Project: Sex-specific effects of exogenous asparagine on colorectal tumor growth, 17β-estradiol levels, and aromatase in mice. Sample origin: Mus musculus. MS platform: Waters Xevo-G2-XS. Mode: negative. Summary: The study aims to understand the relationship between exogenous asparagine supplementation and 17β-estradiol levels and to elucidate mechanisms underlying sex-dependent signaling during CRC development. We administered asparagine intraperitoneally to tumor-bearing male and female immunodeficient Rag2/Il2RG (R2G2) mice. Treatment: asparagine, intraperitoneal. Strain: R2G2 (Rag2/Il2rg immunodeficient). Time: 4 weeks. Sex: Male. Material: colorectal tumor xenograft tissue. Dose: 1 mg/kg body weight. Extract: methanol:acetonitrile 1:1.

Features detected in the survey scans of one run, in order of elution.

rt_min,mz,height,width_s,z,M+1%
0.59,181.050,1.7e3,3,-,-
0.59,921.746,1.6e3,5,-,-
0.59,972.781,1.4e3,3,-,-
0.59,1024.719,1.4e3,2,-,-
0.59,994.760,1.3e3,3,-,-
0.59,698.281,1.2e3,2,-,-
0.59,892.725,1.2e3,2,-,-
0.59,283.260,1.2e4,5,-,-
0.59,185.026,1.1e4,5,-,-
0.59,1012.765,4.8e3,7,-,-
0.59,984.737,4.1e3,5,1,74
0.59,1038.777,3.0e3,8,-,-
0.59,1026.746,2.3e3,3,-,-
0.59,940.721,2.2e3,3,-,-
0.59,684.589,2.2e3,4,-,-
0.59,998.680,1.8e3,2,-,-
0.59,498.358,1.5e3,2,-,-
0.59,1052.771,1.3e3,2,1,80
0.59,973.764,1.3e3,2,-,-
0.60,283.263,1.1e4,3,1,24
0.60,509.322,9.2e3,2,1,30
0.60,252.060,7.6e3,3,-,-
0.60,944.752,5.5e3,4,1,57
0.60,986.753,5.0e3,5,1,66
0.60,918.738,3.6e3,4,1,71
0.60,144.044,3.4e3,7,-,-
0.60,946.763,3.1e3,4,1,73
0.60,470.328,2.5e3,2,-,-
0.60,896.540,2.1e3,2,-,-
0.60,153.980,2.1e3,3,-,-
0.60,155.142,1.9e3,2,-,-
0.60,552.500,1.9e3,2,-,-
0.60,970.767,1.9e3,3,-,-
0.60,1040.791,1.9e3,7,-,-
0.60,828.516,1.7e3,1,-,-
0.60,948.776,1.7e3,2,-,-
0.60,108.020,1.7e3,2,-,-
0.60,1001.736,1.4e3,2,-,-
0.60,313.273,1.2e3,2,-,-
0.60,446.328,9.2e3,2,1,45
